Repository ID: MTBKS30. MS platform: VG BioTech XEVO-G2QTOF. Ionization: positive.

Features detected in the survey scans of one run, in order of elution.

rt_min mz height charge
4.99 645.371 1.1e3 1
4.99 420.179 9.8e2 -
4.99 437.271 8.8e2 -
4.99 346.244 5.9e2 -
4.99 1466.735 5.1e2 -
4.99 309.222 1.4e3 1
4.99 127.039 1.1e3 -
4.99 789.409 1.0e3 -
4.99 145.050 5.9e2 -
4.99 807.433 5.6e2 -
4.99 406.274 5.3e2 -
4.99 424.292 1.2e3 -
4.99 309.228 7.8e2 -
5.00 807.415 1.2e3 -
5.00 608.278 7.1e2 1
5.00 549.218 6.1e2 1
5.00 592.295 5.6e2 -
5.00 177.056 4.8e2 -
5.00 627.358 6.2e2 -
5.00 125.096 6.0e2 -
5.00 420.184 9.8e2 1
5.00 346.249 9.2e2 -
5.00 789.410 7.7e2 -
5.00 269.190 6.4e2 -
5.00 285.627 5.3e2 2
5.00 794.339 4.7e2 -
5.00 645.362 1.2e3 -
5.00 365.151 8.2e2 -
5.00 158.957 5.4e2 -
5.00 367.117 4.6e2 -
5.01 825.442 1.1e3 -
5.01 826.434 6.4e2 -
5.01 459.231 5.7e2 -
5.01 839.328 5.7e2 -
5.01 551.242 9.3e2 -
5.01 551.216 7.8e2 1
5.01 328.243 5.7e2 -
5.01 569.242 4.7e2 -
5.01 406.281 5.2e2 -
5.01 626.294 1.4e3 1
5.01 810.368 9.8e2 -
5.01 735.320 4.8e2 -
5.02 365.141 1.0e3 -
5.02 755.349 7.0e2 -
5.02 626.269 5.1e2 1
5.02 755.331 1.3e3 1
5.02 457.300 1.1e3 -
5.02 439.284 9.4e2 -
5.02 723.361 7.4e2 -
5.02 585.249 4.8e2 -
5.02 721.334 6.7e2 -
5.02 158.002 4.6e2 -
5.02 755.321 1.3e3 1
5.02 567.243 9.5e2 -
5.02 626.288 7.2e2 -
5.03 783.381 8.0e2 -
5.03 1029.497 7.4e2 -
5.03 735.326 6.6e2 -
5.03 365.149 6.0e2 -
5.03 583.224 8.9e2 -
5.03 381.137 5.7e2 -
5.03 457.292 1.3e3 1
5.03 723.362 7.6e2 -
5.04 625.282 7.2e2 -
5.04 755.343 5.2e2 -
5.04 739.353 4.7e2 -
5.04 737.341 9.7e2 -
5.04 177.052 5.1e2 -
5.04 625.291 4.8e2 -
5.05 608.289 1.4e3 -
5.05 459.312 1.2e3 -
5.05 592.292 1.1e3 -
5.05 590.282 5.1e2 -
5.06 569.251 6.1e2 -
5.06 549.214 6.6e2 -
5.06 739.320 4.8e2 -
5.06 441.300 1.3e3 -
5.06 754.346 8.1e2 -
5.06 453.271 6.7e2 -
5.06 739.341 1.1e3 -
5.06 583.214 6.1e2 -
5.06 647.303 5.8e2 -
5.07 339.110 6.1e2 -
5.07 592.311 5.2e2 -
5.07 435.254 1.1e3 -
5.07 442.303 4.6e2 -
5.07 417.245 6.1e2 -
5.07 407.260 8.0e2 -
5.07 739.349 1.1e3 -
5.07 417.240 8.0e2 -
5.07 754.331 5.4e2 -
5.08 381.136 1.2e3 1
5.08 535.216 8.9e2 -
5.08 753.307 9.1e2 -
5.08 549.223 7.4e2 -
5.08 725.371 7.3e2 -
5.08 453.266 5.4e2 1
5.09 423.293 5.8e2 -
5.09 441.290 5.6e2 -
5.09 740.340 4.6e2 -
5.09 569.234 4.9e2 -
5.09 608.286 4.6e2 -
5.09 739.336 1.0e3 -
5.09 574.282 4.7e2 -
5.10 549.212 1.1e3 1
5.10 552.226 5.7e2 -
5.10 569.250 5.1e2 -
5.11 469.258 4.6e2 -
5.11 112.018 5.9e2 -
5.11 381.143 4.6e2 -
5.11 549.217 7.4e2 -
5.11 551.223 7.0e2 -
5.11 574.287 5.7e2 -
5.12 158.001 4.8e2 -
5.12 158.006 5.1e2 -
5.13 423.288 1.4e3 -
5.13 549.208 5.1e2 -
5.14 738.331 6.0e2 -
5.14 158.961 1.1e3 -
5.14 551.234 6.0e2 -
5.14 739.348 5.0e2 -
5.14 425.304 5.8e2 -
5.15 457.294 1.1e3 -
5.15 453.255 4.8e2 -
5.15 737.316 5.6e2 -
5.15 421.271 6.2e2 -
5.15 551.226 7.9e2 -
5.16 267.175 6.5e2 -
5.16 111.020 1.3e3 -
5.16 705.345 5.2e2 -
5.16 567.227 5.5e2 -
5.17 453.264 6.6e2 -
5.17 427.324 4.8e2 -
5.17 254.151 5.7e2 1
5.17 267.174 5.5e2 -
5.18 569.237 5.5e2 -
5.18 158.003 5.4e2 -
5.18 567.213 5.2e2 -
5.18 574.266 4.7e2 -
5.19 567.222 1.0e3 -
5.20 567.233 6.5e2 -
5.20 549.213 8.7e2 -
5.20 365.139 6.8e2 -
5.20 569.247 5.2e2 -
5.23 487.271 4.7e2 -
5.23 1210.520 1.4e3 1
5.23 469.252 7.2e2 -
5.23 1113.536 5.1e2 -
5.23 1212.549 4.7e2 -
5.24 1215.034 6.2e2 -
5.24 173.096 5.0e2 -
5.24 217.122 4.7e2 -
5.24 226.127 4.5e2 -
5.24 567.223 8.1e2 -
5.24 612.297 6.0e2 -
5.24 1033.525 8.2e2 1
5.24 646.246 5.6e2 -
5.24 451.243 5.4e2 -
5.24 284.174 5.3e2 -
5.24 1218.540 5.7e2 -
5.24 777.347 4.6e2 -
5.24 912.425 1.2e3 1
5.24 586.244 7.4e2 -
5.24 1215.062 6.8e2 1
5.24 1204.534 5.5e2 -
5.24 469.259 7.6e2 -
5.24 1204.039 7.2e2 2
5.25 911.925 8.4e2 2
5.25 269.123 4.7e2 -
5.25 1113.566 1.4e3 -
5.25 295.643 7.6e2 -
5.25 646.239 6.0e2 -
5.25 286.637 7.9e2 -
5.25 1112.592 6.6e2 -
5.25 451.238 5.1e2 -
5.25 277.632 1.3e3 2
5.25 425.201 1.2e3 -
5.25 330.623 6.3e2 -
5.25 1130.575 6.1e2 -
5.25 125.061 4.5e2 -
5.26 302.182 1.2e3 -
5.26 284.173 5.4e2 -
5.26 265.158 9.2e2 1
5.26 284.168 5.3e2 -
5.27 425.207 5.7e2 -
5.27 777.339 5.4e2 -
5.27 797.371 5.3e2 -
5.28 777.350 7.6e2 -
5.28 295.639 4.9e2 -
5.28 469.253 7.4e2 -
5.28 158.003 5.3e2 -
5.28 593.272 4.6e2 -
5.28 583.213 6.9e2 -
5.29 371.158 6.2e2 2
5.29 777.342 7.4e2 1
5.29 177.055 5.8e2 -
5.29 797.355 1.1e3 1
5.29 487.268 4.7e2 -
5.30 371.166 9.1e2 -
5.30 797.347 7.4e2 -
